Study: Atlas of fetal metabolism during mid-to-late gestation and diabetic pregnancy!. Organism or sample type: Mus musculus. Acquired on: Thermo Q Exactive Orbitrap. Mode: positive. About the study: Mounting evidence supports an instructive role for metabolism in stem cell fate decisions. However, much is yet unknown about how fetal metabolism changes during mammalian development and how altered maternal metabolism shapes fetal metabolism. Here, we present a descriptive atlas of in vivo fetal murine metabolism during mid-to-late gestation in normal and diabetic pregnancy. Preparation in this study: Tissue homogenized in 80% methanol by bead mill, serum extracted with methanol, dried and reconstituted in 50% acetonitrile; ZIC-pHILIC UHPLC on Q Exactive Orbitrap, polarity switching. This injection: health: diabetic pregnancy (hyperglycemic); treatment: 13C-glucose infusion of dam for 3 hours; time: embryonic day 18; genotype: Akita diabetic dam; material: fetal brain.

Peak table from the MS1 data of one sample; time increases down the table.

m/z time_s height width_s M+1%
174.1276 208 1.1e4 29 -
217.0819 211 5.6e4 48 -
98.0234 211 5.1e4 48 -
265.1753 211 5.0e4 45 -
212.1800 211 4.1e4 22 -
427.1541 211 2.8e4 48 -
262.1925 211 2.1e4 32 -
154.9900 211 2.1e4 67 -
262.1432 211 1.7e4 67 -
424.0497 211 1.4e4 32 -
305.1235 211 1.4e4 19 -
283.1131 211 1.3e4 16 -
231.1240 211 1.3e4 16 -
221.0586 211 1.2e4 22 -
235.1176 211 1.2e4 22 -
300.2012 211 1.2e4 16 -
191.0482 211 1.2e4 29 -
220.1063 214 2.3e5 45 -
184.0966 214 1.9e5 51 11
220.1265 214 1.8e5 45 -
228.2319 214 1.7e5 48 15
324.0908 214 1.5e5 41 10
221.1154 214 1.1e5 45 -
242.1122 214 6.6e4 41 -
220.1351 214 6.3e4 41 -
220.1428 214 4.9e4 29 -
114.0541 214 4.6e4 25 -
178.0530 214 4.3e4 90 -
346.0726 214 4.1e4 42 -
329.0044 214 3.0e4 141 -
252.1436 214 2.6e4 118 -
311.1262 214 2.5e4 51 -
242.2003 214 1.9e4 26 -
238.1799 214 1.6e4 32 -
345.0765 214 1.4e4 22 -
286.2008 214 1.2e4 32 -
264.1588 214 1.2e4 39 -
175.1076 218 2.5e4 79 -
469.1953 218 2.1e4 25 -
384.2201 218 1.3e4 32 -
